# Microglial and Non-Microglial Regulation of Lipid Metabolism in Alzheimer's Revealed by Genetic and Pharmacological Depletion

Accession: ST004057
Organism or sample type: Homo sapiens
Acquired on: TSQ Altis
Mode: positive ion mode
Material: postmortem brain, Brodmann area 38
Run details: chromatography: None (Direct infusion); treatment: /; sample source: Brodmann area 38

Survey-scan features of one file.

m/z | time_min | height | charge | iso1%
875.3 | 5.02 | 2.6e5 | - | -
978.0 | 5.02 | 2.1e5 | - | -
616.2 | 5.04 | 2.8e5 | - | -
628.6 | 5.04 | 2.7e5 | - | -
890.3 | 5.04 | 2.3e5 | - | -
979.0 | 5.04 | 2.3e5 | - | -
975.8 | 5.04 | 2.3e5 | - | -
612.6 | 5.05 | 2.7e5 | - | -
910.1 | 5.05 | 2.7e5 | - | -
956.4 | 5.05 | 2.4e5 | - | -
960.4 | 5.06 | 2.7e5 | - | -
997.0 | 5.06 | 2.4e5 | - | -
892.9 | 5.06 | 2.3e5 | - | -
994.1 | 5.06 | 2.3e5 | - | -
619.5 | 5.08 | 2.8e5 | - | -
969.2 | 5.08 | 2.6e5 | - | -
624.7 | 5.08 | 2.4e5 | - | -
911.9 | 5.08 | 2.4e5 | - | -
838.0 | 5.08 | 2.3e5 | - | -
938.9 | 5.08 | 2.1e5 | - | -
658.9 | 5.09 | 2.8e5 | - | -
952.9 | 5.09 | 2.8e5 | - | -
868.0 | 5.09 | 2.5e5 | - | -
976.7 | 5.09 | 2.4e5 | - | -
933.3 | 5.09 | 2.3e5 | - | -
842.1 | 5.10 | 2.8e5 | - | -
997.5 | 5.10 | 1.6e5 | - | -
868.8 | 5.12 | 2.7e5 | - | -
643.2 | 5.12 | 2.7e5 | - | -
889.7 | 5.12 | 2.4e5 | - | -
883.3 | 5.12 | 2.3e5 | - | -
923.7 | 5.12 | 2.2e5 | - | -
971.0 | 5.12 | 2.0e5 | - | -
876.9 | 5.13 | 2.4e5 | - | -
963.2 | 5.14 | 2.5e5 | - | -
887.4 | 5.14 | 2.5e5 | - | -
988.1 | 5.16 | 1.8e5 | - | -
971.3 | 5.17 | 2.8e5 | - | -
895.4 | 5.17 | 2.7e5 | - | -
873.6 | 5.17 | 2.6e5 | - | -
924.2 | 5.17 | 2.1e5 | - | -
608.2 | 5.18 | 2.7e5 | - | -
858.8 | 5.18 | 2.7e5 | - | -
940.7 | 5.18 | 2.7e5 | - | -
938.5 | 5.18 | 2.5e5 | - | -
933.7 | 5.18 | 2.5e5 | - | -
965.5 | 5.18 | 2.3e5 | - | -
868.5 | 5.20 | 2.8e5 | - | -
866.2 | 5.20 | 2.6e5 | - | -
982.1 | 5.20 | 2.5e5 | - | -
882.9 | 5.20 | 2.4e5 | - | -
994.0 | 5.20 | 2.3e5 | - | -
701.8 | 5.22 | 2.5e5 | - | -
991.9 | 5.22 | 2.4e5 | - | -
977.6 | 5.22 | 2.3e5 | - | -
927.4 | 5.24 | 2.8e5 | - | -
933.2 | 5.24 | 2.7e5 | - | -
912.9 | 5.25 | 2.7e5 | - | -
844.1 | 5.25 | 2.6e5 | - | -
964.0 | 5.25 | 2.6e5 | - | -
857.3 | 5.25 | 2.5e5 | - | -
939.5 | 5.25 | 2.5e5 | - | -
702.3 | 5.25 | 2.3e5 | - | -
853.1 | 5.26 | 2.8e5 | - | -
608.9 | 5.26 | 2.7e5 | - | -
964.5 | 5.26 | 2.5e5 | - | -
873.2 | 5.28 | 2.8e5 | - | -
893.4 | 5.28 | 2.7e5 | - | -
920.9 | 5.28 | 2.6e5 | - | -
925.9 | 5.28 | 2.6e5 | - | -
869.1 | 5.28 | 2.4e5 | - | -
956.0 | 5.28 | 2.3e5 | - | -
898.1 | 5.29 | 2.7e5 | - | -
917.8 | 5.30 | 2.8e5 | - | -
689.6 | 5.30 | 2.7e5 | - | -
872.3 | 5.30 | 2.7e5 | - | -
984.0 | 5.30 | 2.5e5 | 1 | 91
922.0 | 5.30 | 2.5e5 | - | -
980.8 | 5.30 | 2.4e5 | - | -
885.3 | 5.30 | 2.4e5 | - | -
934.0 | 5.30 | 2.3e5 | - | -
962.3 | 5.30 | 2.3e5 | - | -
981.6 | 5.32 | 2.6e5 | - | -
937.7 | 5.32 | 2.4e5 | - | -
633.0 | 5.32 | 2.3e5 | - | -
991.5 | 5.32 | 2.0e5 | - | -
888.9 | 5.33 | 2.6e5 | - | -
942.1 | 5.33 | 2.5e5 | - | -
971.0 | 5.33 | 2.4e5 | - | -
677.8 | 5.34 | 2.8e5 | - | -
986.5 | 5.34 | 2.8e5 | - | -
983.9 | 5.34 | 2.7e5 | - | -
691.7 | 5.34 | 2.6e5 | - | -
924.3 | 5.34 | 2.4e5 | - | -
658.8 | 5.34 | 2.2e5 | - | -
869.7 | 5.36 | 2.8e5 | - | -
652.8 | 5.36 | 2.5e5 | - | -
875.3 | 5.36 | 2.4e5 | - | -
839.1 | 5.36 | 1.8e5 | - | -
902.4 | 5.37 | 2.7e5 | - | -
